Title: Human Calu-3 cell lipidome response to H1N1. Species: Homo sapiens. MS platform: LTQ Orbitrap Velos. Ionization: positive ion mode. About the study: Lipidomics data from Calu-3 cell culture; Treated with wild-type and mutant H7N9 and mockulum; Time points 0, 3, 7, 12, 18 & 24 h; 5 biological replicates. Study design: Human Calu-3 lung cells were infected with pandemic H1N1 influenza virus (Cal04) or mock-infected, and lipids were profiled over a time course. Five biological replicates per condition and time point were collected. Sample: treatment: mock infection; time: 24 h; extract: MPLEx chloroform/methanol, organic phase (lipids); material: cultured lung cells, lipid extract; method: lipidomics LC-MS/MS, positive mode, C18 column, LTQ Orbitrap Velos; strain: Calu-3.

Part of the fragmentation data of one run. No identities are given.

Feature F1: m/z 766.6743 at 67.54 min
163.9565,"13" / 184.0992,"22" / 280.2024,"15" / 293.1225,"21" / 346.2878,"20" / 454.5002,"10" / 468.3378,"13" / 500.5687,"10" / 526.3385,"13" / 538.7477,"21" / 544.4014,"20" / 578.0093,"14" / 597.5460,"23" / 620.8098,"90" / 621.9026,"11" / 625.5787,"16" / 642.5534,"100" / 643.6150,"51" / 668.5844,"52" / 707.6940,"22" / 731.0880,"20" / 748.9866,"27"

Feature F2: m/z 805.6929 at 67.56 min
124.9974,"3" / 146.9793,"4" / 184.0705,"100" / 185.0741,"24" / 186.0748,"20" / 187.0779,"3" / 192.1255,"2" / 192.1769,"2" / 550.4389,"2" / 607.3657,"2" / 730.6746,"2"

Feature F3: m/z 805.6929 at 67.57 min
173.1724,"43" / 184.0869,"60" / 424.6972,"41" / 509.5653,"52" / 539.8814,"37" / 550.5085,"34" / 552.4836,"39" / 569.5387,"34" / 578.4993,"69" / 580.6188,"50" / 605.7001,"48" / 634.5569,"82" / 635.7845,"49" / 661.8348,"34" / 662.7031,"74" / 663.9863,"61" / 682.7037,"71" / 715.9529,"46" / 747.5408,"100" / 788.8934,"91" / 789.7924,"64" / 798.8011,"31"

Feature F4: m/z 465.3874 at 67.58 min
93.0687,"13" / 95.0844,"70" / 97.1000,"31" / 107.0841,"12" / 109.0998,"74" / 111.0791,"5" / 111.1154,"14" / 121.0996,"43" / 123.1153,"15" / 127.1101,"82" / 135.1150,"39" / 137.1305,"15" / 149.1303,"19" / 151.1460,"5" / 155.1409,"14" / 163.1457,"8" / 165.1617,"4" / 219.2071,"4" / 237.2182,"5" / 247.2384,"12" / 265.2488,"20" / 465.3874,"100"

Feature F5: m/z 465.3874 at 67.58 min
109.0916,"7" / 121.1395,"7" / 123.0907,"5" / 127.0585,"24" / 135.0504,"12" / 137.1528,"3" / 149.0768,"7" / 151.0876,"5" / 155.1678,"9" / 163.1412,"7" / 165.1964,"3" / 201.1827,"7" / 219.2486,"5" / 229.2657,"4" / 237.1986,"19" / 247.2820,"20" / 265.2310,"100" / 266.0713,"2" / 321.3201,"17" / 391.4039,"12" / 409.4005,"2" / 447.4256,"3"

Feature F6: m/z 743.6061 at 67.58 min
95.0843,"2" / 97.0998,"1" / 109.0998,"2" / 123.1153,"1" / 127.1100,"2" / 184.0705,"10" / 239.2332,"1" / 265.2493,"2" / 439.3718,"13" / 461.3532,"9" / 465.3869,"12" / 467.4021,"2" / 487.3681,"10" / 489.3839,"2" / 493.4213,"1" / 515.3983,"1" / 549.4788,"3" / 571.4589,"2" / 577.5107,"12" / 599.4914,"9" / 602.5160,"1" / 743.6049,"100"

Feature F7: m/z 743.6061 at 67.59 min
184.0591,"2" / 439.4306,"8" / 459.4045,"4" / 461.4080,"59" / 462.4141,"6" / 465.4318,"8" / 487.4461,"62" / 488.4799,"7" / 489.4450,"13" / 515.4467,"7" / 543.4920,"3" / 549.5315,"3" / 571.5502,"23" / 572.5889,"3" / 577.5802,"15" / 578.6191,"3" / 599.5663,"100" / 600.6019,"14" / 602.5668,"3" / 683.6565,"6" / 684.6300,"2" / 725.5054,"3"

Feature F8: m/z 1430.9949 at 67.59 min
578.6426,"57" / 579.6219,"44" / 613.9396,"24" / 703.9828,"30" / 806.4435,"26" / 844.7450,"32" / 852.4608,"100" / 853.5310,"75" / 854.5216,"83" / 855.6714,"88" / 997.2433,"39" / 1130.8431,"24" / 1147.9755,"34" / 1183.3575,"23" / 1188.9647,"23" / 1218.1097,"23" / 1242.0891,"26" / 1326.2789,"24" / 1348.0859,"41" / 1372.1782,"21" / 1373.0020,"26" / 1383.2563,"25"

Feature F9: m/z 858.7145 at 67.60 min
183.9580,"100" / 184.9666,"26" / 185.9860,"8" / 551.6403,"3" / 585.5376,"6" / 602.7201,"4" / 673.8322,"2" / 717.7181,"94" / 798.9360,"2" / 799.7068,"2" / 801.3169,"2" / 840.8762,"6"

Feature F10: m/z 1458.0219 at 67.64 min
324.2257,"32" / 387.3971,"41" / 699.9675,"54" / 748.1039,"39" / 813.6998,"100" / 816.8972,"38" / 840.5789,"46" / 853.5624,"54" / 874.8035,"86" / 877.6923,"44" / 878.5171,"67" / 879.7699,"93" / 939.2231,"62" / 1109.8910,"53" / 1179.9109,"30" / 1268.2611,"49" / 1328.8494,"34" / 1365.6022,"35" / 1383.6295,"47" / 1440.1503,"87" / 1441.1007,"35" / 1452.9578,"75"

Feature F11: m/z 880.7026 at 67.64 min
184.0010,"100" / 283.3112,"3" / 284.1660,"3" / 506.4612,"2" / 592.5070,"4" / 614.5077,"2" / 697.7975,"4" / 739.6604,"7" / 820.7048,"21" / 821.6499,"40" / 837.7327,"7"

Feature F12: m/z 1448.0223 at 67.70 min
573.4559,"34" / 575.5725,"26" / 599.6206,"21" / 601.6772,"40" / 802.8822,"18" / 829.5378,"14" / 845.8695,"14" / 847.4883,"79" / 849.5126,"87" / 855.5568,"32" / 871.6178,"9" / 873.7339,"30" / 875.5460,"100" / 880.6901,"11" / 899.7856,"8" / 928.8767,"10" / 1068.4247,"8" / 1162.2893,"9" / 1165.8109,"19" / 1275.2134,"10" / 1429.5745,"15" / 1434.0496,"9"

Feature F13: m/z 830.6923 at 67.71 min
184.0202,"100" / 184.9911,"29" / 185.9895,"11" / 575.5961,"3" / 576.5143,"2" / 647.8033,"2" / 689.8158,"3" / 690.7950,"2" / 691.7245,"27" / 773.7085,"5" / 814.7660,"4"

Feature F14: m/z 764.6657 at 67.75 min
465.4626,"100" / 467.4578,"13" / 491.4523,"9" / 493.4305,"16" / 519.4842,"2" / 547.5494,"3" / 575.5590,"20" / 603.5612,"52" / 747.6750,"17"

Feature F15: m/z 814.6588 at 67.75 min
184.0944,"100" / 184.9567,"14" / 306.0314,"7" / 339.6776,"8" / 397.7660,"3" / 476.2072,"15" / 478.0932,"17" / 487.1783,"4" / 494.4584,"14" / 501.5998,"6" / 506.6147,"10" / 533.5020,"8" / 539.8350,"3" / 559.4918,"6" / 581.1743,"4" / 599.3732,"4" / 666.8477,"3" / 693.5112,"3" / 793.0510,"6" / 794.9601,"3" / 797.9122,"36" / 806.8628,"18"

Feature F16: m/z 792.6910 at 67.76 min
95.0843,"9" / 97.0999,"3" / 109.0998,"5" / 121.0990,"3" / 123.1151,"3" / 135.1152,"4" / 137.1307,"3" / 146.9795,"5" / 155.1410,"3" / 184.0706,"100" / 185.0742,"9" / 186.0754,"4" / 491.3997,"3" / 492.4050,"10" / 493.4120,"16" / 494.4213,"10" / 495.4252,"10" / 520.4355,"4" / 521.4415,"4" / 575.4898,"3" / 602.5153,"5" / 603.5167,"11"

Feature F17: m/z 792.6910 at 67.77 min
184.0533,"19" / 491.5100,"11" / 492.4526,"37" / 493.4675,"49" / 494.4877,"45" / 495.4824,"30" / 520.5355,"14" / 521.5175,"23" / 536.5627,"7" / 547.5123,"6" / 549.4021,"8" / 574.6989,"12" / 575.6219,"20" / 601.6381,"8" / 602.5996,"43" / 603.5680,"74" / 631.7217,"6" / 646.6947,"8" / 668.5170,"8" / 733.6088,"16" / 757.6875,"12" / 775.7047,"100"

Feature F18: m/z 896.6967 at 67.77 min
183.9603,"43" / 570.5426,"21" / 571.4930,"22" / 572.5341,"32" / 606.4409,"22" / 611.5917,"18" / 613.6148,"23" / 619.3835,"16" / 657.6898,"21" / 722.6156,"17" / 772.3943,"45" / 796.8591,"30" / 810.8851,"16" / 836.0776,"31" / 837.4969,"43" / 853.7419,"73" / 865.4235,"25" / 877.9817,"77" / 878.8459,"100" / 879.8014,"24" / 886.7791,"17" / 888.2242,"27"

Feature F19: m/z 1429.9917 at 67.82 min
577.5684,"11" / 578.5814,"38" / 579.5065,"15" / 814.6887,"3" / 825.1331,"3" / 834.1116,"8" / 835.3768,"2" / 849.5663,"4" / 851.4863,"59" / 852.5602,"100" / 853.5438,"51" / 880.7302,"2" / 1035.6582,"2" / 1144.7909,"2" / 1369.4138,"4" / 1371.2797,"4" / 1383.8459,"5" / 1391.3424,"2" / 1410.6991,"2" / 1411.6854,"5" / 1412.6079,"4" / 1413.2146,"3"

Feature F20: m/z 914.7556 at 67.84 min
337.3342,"14" / 451.4325,"13" / 532.7468,"16" / 555.6748,"13" / 576.4527,"14" / 590.3296,"14" / 603.5037,"16" / 618.3224,"13" / 632.5848,"19" / 646.8712,"19" / 774.7371,"26" / 791.6267,"15" / 827.7170,"18" / 851.9788,"14" / 854.3070,"19" / 855.6360,"51" / 869.9811,"22" / 871.3564,"24" / 871.9725,"13" / 896.0710,"52" / 897.0770,"100" / 897.8519,"12"

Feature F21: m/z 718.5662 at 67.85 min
184.0187,"100" / 247.2535,"4" / 265.2015,"14" / 266.3131,"3" / 293.3347,"4" / 321.3663,"3" / 379.4430,"5" / 433.4641,"3" / 434.4658,"3" / 478.4061,"3" / 573.6451,"2" / 577.6320,"18" / 643.7084,"4" / 644.8175,"3" / 661.6201,"2" / 699.7878,"7" / 700.7919,"7" / 701.6306,"3"

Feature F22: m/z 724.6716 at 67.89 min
91.0532,"17" / 93.0685,"16" / 95.0843,"37" / 97.0999,"16" / 105.0686,"14" / 107.0848,"12" / 109.0996,"20" / 117.0684,"12" / 119.0836,"19" / 121.0997,"17" / 129.0531,"18" / 133.0994,"16" / 184.0711,"15" / 203.1759,"22" / 266.2804,"23" / 313.2696,"41" / 325.3068,"15" / 361.2687,"100" / 364.2563,"47" / 451.4108,"33" / 689.6431,"17" / 706.6961,"49"

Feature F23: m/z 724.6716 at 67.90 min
313.2347,"75" / 341.3667,"6" / 361.2687,"23" / 364.2517,"81" / 386.3977,"3" / 423.4996,"8" / 425.5122,"4" / 439.4423,"3" / 440.4518,"3" / 451.4055,"92" / 453.4804,"2" / 563.6444,"4" / 583.5508,"3" / 666.0582,"3" / 666.7378,"10" / 681.5579,"14" / 682.5355,"4" / 689.0620,"7" / 689.6907,"100" / 706.7156,"70" / 707.6633,"72" / 708.3652,"6"

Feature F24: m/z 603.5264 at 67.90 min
93.0687,"10" / 95.0844,"55" / 97.0636,"3" / 97.1000,"28" / 107.0842,"10" / 109.0998,"38" / 111.0790,"4" / 111.1154,"16" / 113.0947,"3" / 121.0996,"35" / 123.1153,"16" / 135.1150,"35" / 137.1306,"7" / 149.1304,"18" / 151.1460,"7" / 153.1251,"5" / 163.1459,"9" / 165.1614,"7" / 177.1611,"3" / 247.2386,"16" / 265.2490,"40" / 603.5258,"100"

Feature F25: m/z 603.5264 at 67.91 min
135.1124,"7" / 149.1452,"5" / 151.1860,"3" / 153.1175,"3" / 163.1234,"5" / 165.1335,"2" / 177.1447,"2" / 195.1819,"2" / 247.1811,"17" / 265.2178,"100" / 266.1786,"11" / 303.2945,"3" / 319.3240,"5" / 320.2452,"2" / 321.2867,"22" / 339.3094,"10" / 511.5350,"2" / 529.5364,"19" / 544.7892,"2" / 547.6825,"8" / 585.6343,"2"

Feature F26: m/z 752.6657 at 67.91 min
95.0844,"38" / 97.1001,"14" / 109.0998,"30" / 121.0996,"14" / 123.1152,"19" / 135.1150,"13" / 265.2490,"16" / 361.2690,"24" / 389.2997,"21" / 453.3874,"100" / 465.3875,"52" / 467.4026,"18" / 479.4027,"29" / 481.4185,"41" / 493.4184,"43" / 507.4333,"41" / 521.4490,"18" / 535.4647,"29" / 549.4794,"15" / 563.4949,"43" / 577.5106,"12" / 591.5259,"40"

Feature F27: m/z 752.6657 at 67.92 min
361.3346,"10" / 364.2758,"14" / 389.3120,"9" / 392.3087,"50" / 439.3972,"10" / 453.4033,"100" / 465.4211,"51" / 467.4380,"25" / 479.4458,"22" / 481.4506,"53" / 493.4287,"32" / 507.4948,"40" / 509.5406,"19" / 521.4884,"19" / 535.4707,"34" / 549.5040,"22" / 563.5195,"53" / 577.6127,"15" / 591.5659,"54" / 709.5787,"7" / 734.7288,"16" / 735.6393,"27"

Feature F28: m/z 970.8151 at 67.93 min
319.1999,"9" / 346.3417,"9" / 389.1459,"10" / 465.4066,"9" / 492.3624,"12" / 575.5245,"12" / 588.5687,"16" / 615.9243,"9" / 628.6060,"15" / 659.7437,"14" / 671.7849,"12" / 689.3727,"14" / 695.7662,"9" / 808.6924,"9" / 881.8618,"16" / 911.0168,"22" / 911.8378,"56" / 913.8870,"11" / 927.1603,"10" / 939.9786,"26" / 952.0605,"53" / 953.0078,"100"

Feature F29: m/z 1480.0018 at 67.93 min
95.0843,"4" / 97.1000,"2" / 109.1000,"4" / 121.0996,"4" / 135.1151,"3" / 176.9900,"3" / 184.0706,"3" / 195.0000,"2" / 247.2381,"3" / 256.9550,"12" / 265.2489,"10" / 274.9652,"100" / 595.2318,"2" / 601.5116,"8" / 602.5135,"6" / 603.5255,"72" / 604.5286,"7" / 605.5347,"4" / 877.4841,"3"

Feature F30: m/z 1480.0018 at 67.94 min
601.5695,"7" / 602.5875,"6" / 603.6118,"38" / 604.5830,"6" / 605.6420,"3" / 859.5579,"5" / 875.5396,"16" / 876.5793,"21" / 877.5499,"100" / 878.5380,"19" / 879.5372,"7"

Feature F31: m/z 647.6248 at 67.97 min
93.0690,"2" / 95.0844,"27" / 97.1001,"100" / 107.0840,"2" / 109.0999,"20" / 111.1155,"56" / 121.0997,"5" / 123.1153,"12" / 125.1309,"14" / 135.1151,"4" / 137.1307,"6" / 139.1464,"2" / 149.1302,"2" / 151.1462,"3" / 165.1616,"2" / 239.2337,"7" / 257.2443,"3" / 297.2747,"6" / 373.3786,"3" / 391.3883,"4" / 441.2863,"2" / 647.6247,"16"

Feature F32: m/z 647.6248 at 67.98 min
135.0616,"3" / 149.0652,"3" / 151.0844,"2" / 177.1720,"2" / 179.1425,"3" / 191.1949,"2" / 193.1593,"3" / 205.1564,"2" / 207.2204,"2" / 219.2369,"4" / 233.2157,"4" / 247.2046,"4" / 261.2114,"4" / 265.2966,"2" / 275.2131,"3" / 289.3038,"2" / 297.2829,"5" / 303.2780,"3" / 317.3253,"2" / 373.3697,"54" / 391.4091,"100" / 441.3664,"4"

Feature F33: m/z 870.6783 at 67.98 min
184.0174,"100" / 453.4338,"6" / 460.2824,"9" / 461.3695,"6" / 462.2273,"19" / 463.1288,"9" / 494.4328,"7" / 500.8523,"5" / 588.1625,"6" / 595.7294,"5" / 606.6156,"6" / 614.5887,"9" / 632.5418,"9" / 674.6213,"5" / 716.8260,"5" / 742.7604,"5" / 747.0060,"6" / 750.3433,"5" / 773.2566,"4" / 810.4081,"6" / 842.2806,"5" / 852.9835,"8"

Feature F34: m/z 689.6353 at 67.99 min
93.0687,"10" / 95.0844,"100" / 97.1000,"56" / 99.0790,"2" / 107.0841,"7" / 109.0998,"68" / 111.1155,"22" / 121.0996,"19" / 123.1153,"31" / 125.1309,"4" / 135.1150,"17" / 137.1306,"11" / 149.1305,"6" / 151.1461,"6" / 163.1456,"2" / 165.1611,"2" / 179.1773,"2" / 184.0709,"3" / 239.2335,"3" / 359.3614,"3" / 377.3728,"6" / 689.6333,"15"

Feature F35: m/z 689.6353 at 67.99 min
239.1869,"16" / 247.2703,"4" / 265.2085,"18" / 297.2786,"3" / 321.1329,"5" / 331.3265,"4" / 349.3566,"14" / 359.3816,"22" / 377.3840,"100" / 405.3973,"11" / 415.4759,"4" / 433.4038,"45" / 597.6743,"5" / 615.6750,"18" / 671.7002,"10"

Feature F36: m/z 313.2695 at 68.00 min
95.0844,"11" / 97.1001,"4" / 103.0742,"2" / 109.0999,"8" / 111.1155,"1" / 117.0894,"1" / 123.1153,"5" / 125.1309,"1" / 137.1306,"2" / 151.1461,"1" / 159.1357,"1" / 173.1516,"1" / 187.1671,"1" / 221.2232,"1" / 239.2336,"5" / 257.2441,"13" / 313.2696,"100"

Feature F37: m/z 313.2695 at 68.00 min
81.0592,"15" / 95.0530,"19" / 99.1227,"2" / 109.0781,"16" / 123.1167,"19" / 125.0989,"8" / 137.0513,"13" / 139.1707,"2" / 151.1887,"7" / 165.1469,"5" / 179.2206,"2" / 221.1811,"12" / 239.1391,"85" / 257.2780,"100"

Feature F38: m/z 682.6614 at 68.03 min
283.3168,"18" / 293.3517,"10" / 332.9470,"11" / 453.2546,"19" / 469.3492,"8" / 496.4767,"16" / 504.6659,"10" / 521.2848,"11" / 536.3320,"8" / 557.1684,"9" / 598.5631,"13" / 609.3428,"12" / 622.3070,"8" / 625.4744,"31" / 626.3192,"16" / 627.7122,"8" / 631.7176,"8" / 634.2102,"9" / 646.6757,"10" / 664.7766,"100" / 665.5876,"28" / 673.6201,"8"

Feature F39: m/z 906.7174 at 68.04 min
184.0680,"100" / 283.2578,"10" / 284.2551,"8" / 285.2489,"3" / 309.2707,"7" / 311.1860,"8" / 312.2897,"3" / 429.0727,"6" / 592.5786,"20" / 620.6312,"3" / 623.4353,"9" / 624.5210,"3" / 625.5680,"3" / 633.4472,"3" / 650.5480,"4" / 723.6765,"12" / 765.7184,"9" / 846.6904,"31" / 847.7318,"68" / 863.7025,"25" / 887.8757,"6" / 888.7833,"10"

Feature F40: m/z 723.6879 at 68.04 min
160.0031,"10" / 199.7914,"5" / 325.3463,"34" / 339.3354,"15" / 343.2774,"12" / 364.3848,"28" / 417.6977,"20" / 471.5129,"12" / 499.6094,"64" / 502.2613,"6" / 529.7889,"7" / 565.8953,"8" / 568.8309,"19" / 601.6580,"5" / 617.9093,"7" / 625.5682,"43" / 647.6548,"14" / 666.9871,"11" / 668.9270,"19" / 681.5542,"30" / 705.2584,"42" / 706.7662,"100"

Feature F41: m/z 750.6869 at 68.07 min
184.0706,"100" / 185.0742,"21" / 186.0750,"9" / 339.2845,"20" / 359.2552,"2" / 361.2695,"8" / 364.2554,"3" / 387.2842,"13" / 451.4083,"17" / 715.6496,"13"

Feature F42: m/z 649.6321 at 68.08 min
93.0687,"3" / 95.0843,"31" / 96.0875,"10" / 97.1000,"100" / 98.1032,"33" / 109.0998,"18" / 110.1031,"7" / 111.1154,"51" / 112.1186,"19" / 121.0996,"4" / 123.1152,"10" / 124.1181,"5" / 125.1307,"10" / 126.1345,"5" / 135.1152,"4" / 137.1304,"5" / 138.1349,"3" / 239.2331,"3" / 240.2370,"5" / 297.2740,"3" / 298.2775,"3" / 649.6339,"15"

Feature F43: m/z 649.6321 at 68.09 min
149.1370,"3" / 151.0588,"4" / 165.0972,"4" / 179.1686,"3" / 191.1499,"3" / 193.2333,"3" / 207.2153,"3" / 219.1711,"4" / 220.2689,"3" / 234.2081,"3" / 247.2846,"3" / 248.2791,"4" / 262.3291,"3" / 290.3590,"3" / 298.3079,"5" / 373.3843,"24" / 374.3994,"51" / 375.3991,"33" / 391.3977,"40" / 392.4155,"100" / 393.3913,"72" / 631.6472,"4"

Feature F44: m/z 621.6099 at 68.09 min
95.0843,"41" / 97.1000,"29" / 99.1156,"20" / 109.0998,"28" / 111.1152,"17" / 113.1310,"12" / 123.1152,"22" / 125.1310,"5" / 127.1464,"9" / 137.1306,"9" / 141.1617,"5" / 151.1462,"4" / 155.1785,"4" / 221.2246,"3" / 239.2335,"27" / 257.2430,"8" / 295.2982,"3" / 297.2747,"18" / 353.3389,"4" / 381.3673,"5" / 433.1473,"3" / 621.6082,"100"

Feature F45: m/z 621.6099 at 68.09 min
127.0088,"15" / 137.1272,"11" / 141.0689,"36" / 155.1281,"39" / 169.0875,"53" / 183.2317,"34" / 197.1386,"45" / 211.1723,"31" / 225.2663,"52" / 239.1236,"60" / 253.2328,"31" / 267.2972,"12" / 281.2466,"63" / 291.2917,"17" / 297.2231,"56" / 309.2409,"98" / 347.3302,"82" / 353.2540,"24" / 365.3257,"100" / 381.3616,"28" / 565.3831,"15" / 603.5339,"21"

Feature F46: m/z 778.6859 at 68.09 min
95.0844,"5" / 97.1000,"3" / 109.0999,"3" / 123.1147,"3" / 135.1147,"3" / 184.0706,"100" / 185.0741,"24" / 186.0752,"8" / 265.2495,"5" / 465.3877,"3" / 479.4025,"31" / 493.4179,"11" / 507.4320,"7" / 561.4770,"2" / 575.4963,"3" / 589.5105,"9" / 603.5253,"6" / 654.6110,"2"

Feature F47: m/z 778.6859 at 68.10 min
184.0732,"10" / 465.5158,"8" / 479.4762,"100" / 481.4701,"4" / 491.4086,"3" / 493.5234,"41" / 507.4804,"23" / 519.6021,"4" / 521.5709,"4" / 522.5105,"4" / 533.5892,"2" / 535.5730,"7" / 561.5559,"9" / 575.6796,"8" / 589.5249,"32" / 603.5775,"24" / 617.6996,"5" / 654.6969,"4" / 760.5627,"5" / 761.7062,"22"

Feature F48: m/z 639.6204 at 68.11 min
191.1685,"32" / 207.2369,"22" / 283.1921,"32" / 284.2775,"71" / 311.2351,"45" / 313.2301,"18" / 345.3781,"21" / 369.3319,"22" / 383.2021,"18" / 415.2087,"34" / 423.2100,"21" / 424.3969,"22" / 451.2829,"21" / 577.5431,"19" / 579.5021,"18" / 580.2352,"25" / 583.6141,"37" / 596.7211,"16" / 603.4578,"21" / 611.0421,"35" / 621.4217,"100" / 622.2803,"38"

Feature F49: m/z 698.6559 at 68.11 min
311.3409,"12" / 312.3412,"7" / 313.3361,"36" / 390.4639,"9" / 425.4054,"36" / 453.4383,"14" / 551.6580,"9" / 555.5648,"17" / 600.6523,"11" / 620.5562,"6" / 631.8726,"7" / 637.9118,"8" / 638.8119,"12" / 639.5736,"7" / 640.7805,"9" / 642.5436,"8" / 654.4100,"10" / 655.5302,"7" / 663.6545,"100" / 666.4786,"6" / 680.7036,"74" / 681.8029,"33"

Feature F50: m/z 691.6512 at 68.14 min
93.0687,"6" / 95.0845,"71" / 96.0877,"7" / 97.1000,"100" / 107.0843,"7" / 109.0999,"51" / 111.1155,"62" / 121.0997,"28" / 123.1154,"29" / 125.1309,"15" / 135.1151,"30" / 137.1304,"11" / 139.1098,"6" / 149.1304,"19" / 151.1461,"9" / 163.1462,"12" / 165.1611,"6" / 184.0705,"23" / 247.2384,"23" / 265.2492,"40" / 339.2850,"49" / 691.6462,"49"

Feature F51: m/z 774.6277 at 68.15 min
184.0711,"100" / 347.1600,"10" / 363.0965,"7" / 418.6539,"6" / 482.5297,"7" / 517.5330,"7" / 529.4520,"7" / 534.5385,"12" / 546.4709,"20" / 547.3950,"11" / 556.5649,"7" / 564.4489,"7" / 574.5376,"15" / 602.6189,"10" / 603.6905,"8" / 630.6469,"9" / 714.8181,"7" / 718.7397,"7" / 739.0741,"7" / 756.7727,"39" / 758.6986,"9" / 763.3910,"9"

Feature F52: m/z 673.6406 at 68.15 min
93.0686,"5" / 95.0843,"33" / 97.0999,"100" / 107.0841,"5" / 109.0997,"21" / 111.1153,"44" / 121.0995,"14" / 123.1152,"10" / 125.1309,"6" / 135.1149,"11" / 137.1304,"4" / 149.1304,"6" / 163.1461,"3" / 247.2388,"3" / 265.2481,"4" / 323.2897,"3"

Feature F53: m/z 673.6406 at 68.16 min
163.1420,"3" / 165.1114,"4" / 179.1941,"3" / 191.1129,"3" / 193.1341,"3" / 205.1313,"5" / 219.2314,"3" / 233.1647,"6" / 247.1965,"5" / 261.2078,"5" / 265.2759,"4" / 275.3187,"4" / 289.3007,"3" / 303.2585,"4" / 307.2623,"4" / 321.2891,"3" / 323.2768,"4" / 335.2558,"3" / 373.3809,"53" / 391.3592,"100" / 417.4147,"5" / 655.6815,"12"

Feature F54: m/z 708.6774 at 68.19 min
184.0576,"8" / 186.0681,"3" / 321.3311,"3" / 339.2908,"15" / 340.3590,"14" / 351.3969,"5" / 352.4138,"10" / 369.4355,"8" / 396.3664,"3" / 426.4542,"19" / 448.5358,"4" / 451.3584,"5" / 521.5361,"4" / 650.0135,"4" / 662.6624,"5" / 663.5479,"21" / 665.3125,"3" / 667.1388,"10" / 673.7412,"14" / 690.6616,"100" / 691.5516,"68" / 692.4376,"3"

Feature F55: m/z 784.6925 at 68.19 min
184.0769,"64" / 264.2498,"23" / 280.0917,"19" / 488.4758,"80" / 501.4489,"34" / 502.4906,"63" / 516.5928,"53" / 529.5940,"60" / 530.6444,"41" / 600.6522,"22" / 601.6139,"19" / 626.5827,"66" / 640.7073,"81" / 644.6437,"21" / 725.4872,"95" / 728.8318,"20" / 748.8534,"23" / 753.9500,"23" / 766.8887,"100" / 773.3118,"19" / 775.6617,"27" / 782.1675,"21"

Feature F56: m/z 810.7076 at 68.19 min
120.9644,"3" / 124.9977,"3" / 146.9793,"11" / 184.0706,"100" / 207.9951,"12" / 211.8372,"2" / 252.2623,"2" / 264.2646,"10" / 516.8411,"2" / 603.5265,"2" / 605.5267,"3" / 627.5179,"7"

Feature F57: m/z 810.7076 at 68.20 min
431.2880,"5" / 474.4753,"10" / 500.5635,"4" / 502.8168,"10" / 520.9910,"11" / 530.5663,"12" / 555.5468,"10" / 563.8096,"8" / 603.5117,"7" / 618.0649,"5" / 627.7153,"6" / 630.6490,"100" / 648.6825,"35" / 655.6248,"4" / 686.9550,"5" / 712.7216,"9" / 751.5566,"76" / 753.1427,"6" / 767.6891,"8" / 783.9442,"4" / 792.9208,"23" / 793.6857,"9"

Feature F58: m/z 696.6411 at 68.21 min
310.2318,"4" / 311.1921,"69" / 312.2068,"11" / 398.7796,"3" / 411.4117,"5" / 414.3468,"3" / 425.3099,"44" / 451.4847,"14" / 507.5560,"5" / 535.5460,"51" / 584.7423,"4" / 599.6243,"7" / 624.4935,"3" / 636.5477,"7" / 637.7519,"6" / 652.5950,"4" / 653.3836,"4" / 661.7045,"5" / 677.7245,"3" / 678.8573,"100" / 679.5506,"93" / 680.4763,"12"

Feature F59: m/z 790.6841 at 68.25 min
184.0826,"100" / 243.3014,"5" / 393.1229,"9" / 442.2039,"7" / 463.2775,"13" / 465.4685,"27" / 468.2404,"10" / 507.2941,"9" / 542.2469,"6" / 561.4070,"19" / 567.6082,"7" / 603.8109,"9" / 605.8860,"26" / 650.0005,"9" / 666.7133,"11" / 691.4188,"10" / 730.6844,"6" / 731.6276,"17" / 738.7222,"8" / 755.6356,"29" / 765.7172,"11" / 772.6432,"32"

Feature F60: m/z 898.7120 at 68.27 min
184.0278,"50" / 405.4184,"34" / 489.4901,"36" / 490.3787,"94" / 492.4382,"27" / 571.2321,"35" / 586.3002,"38" / 614.6642,"37" / 615.6334,"69" / 617.5126,"52" / 619.4874,"46" / 621.5118,"43" / 641.6774,"35" / 643.6078,"54" / 644.7952,"39" / 659.5998,"32" / 678.9617,"32" / 714.1229,"39" / 839.7716,"44" / 863.0297,"28" / 880.1061,"63" / 881.0095,"100"
